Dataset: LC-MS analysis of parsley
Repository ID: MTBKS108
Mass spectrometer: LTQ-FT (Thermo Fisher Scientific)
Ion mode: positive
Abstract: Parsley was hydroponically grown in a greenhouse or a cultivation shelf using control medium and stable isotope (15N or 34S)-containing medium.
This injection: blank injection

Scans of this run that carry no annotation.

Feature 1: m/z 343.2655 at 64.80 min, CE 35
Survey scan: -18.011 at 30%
325.3154 (100)

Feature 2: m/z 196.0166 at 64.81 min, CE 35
89.0232 (5); 123.9542 (6); 132.9963 (7); 136.0960 (5); 137.1699 (21); 137.9865 (91); 139.0277 (16); 151.1437 (6); 151.9397 (10); 153.0985 (4); 154.8929 (100); 177.0716 (38); 178.1638 (16); 184.2270 (16)

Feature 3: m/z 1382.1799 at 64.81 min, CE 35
1317.6472 (71); 1327.1863 (64); 1361.7526 (100)

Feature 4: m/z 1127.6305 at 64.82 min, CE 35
1091.5707 (31); 1099.5291 (22); 1109.2358 (63); 1109.9331 (45); 1117.8209 (100)

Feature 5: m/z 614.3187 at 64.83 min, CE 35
297.3705 (24); 300.6780 (13); 355.1659 (14); 417.6616 (13); 433.1442 (14); 458.8588 (22); 463.1396 (15); 518.2112 (12); 521.6558 (13); 533.4301 (15); 534.2798 (13); 543.3078 (15); 555.5093 (23); 567.4387 (37); 568.5882 (21); 570.4295 (12); 572.0778 (20); 585.0432 (15); 586.0768 (12); 590.9815 (29); 596.2047 (100); 597.6882 (30)

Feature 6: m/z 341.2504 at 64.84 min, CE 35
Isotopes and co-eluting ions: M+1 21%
307.3077 (4); 324.3492 (12); 325.2766 (100)

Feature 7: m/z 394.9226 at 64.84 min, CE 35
349.1608 (6); 353.7801 (5); 376.4065 (28); 377.3059 (100)

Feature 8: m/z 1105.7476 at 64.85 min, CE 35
690.9914 (60); 936.7494 (100); 1048.3262 (100); 1075.5376 (67)

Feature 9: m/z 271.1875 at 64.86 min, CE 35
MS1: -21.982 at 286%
143.1099 (5); 147.1861 (5); 164.9468 (5); 193.1351 (4); 211.1511 (4); 230.0620 (9); 235.2627 (6); 243.2496 (4); 253.2109 (100)

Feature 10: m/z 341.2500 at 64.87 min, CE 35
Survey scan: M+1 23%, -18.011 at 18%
247.2047 (4); 312.3649 (5); 323.3295 (100)

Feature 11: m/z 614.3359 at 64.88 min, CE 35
226.9944 (16); 245.2781 (15); 293.2788 (15); 295.1301 (19); 347.4276 (22); 399.3795 (14); 401.6655 (25); 482.9279 (16); 491.2402 (33); 509.2902 (13); 525.5919 (27); 529.2896 (22); 533.6686 (37); 535.6730 (26); 567.7023 (85); 572.7575 (87); 582.8058 (24); 590.1916 (12); 595.3179 (28); 596.4389 (100); 597.3509 (50); 605.2338 (36)

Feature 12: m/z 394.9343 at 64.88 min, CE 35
323.0986 (6); 376.3370 (33); 377.2867 (100)
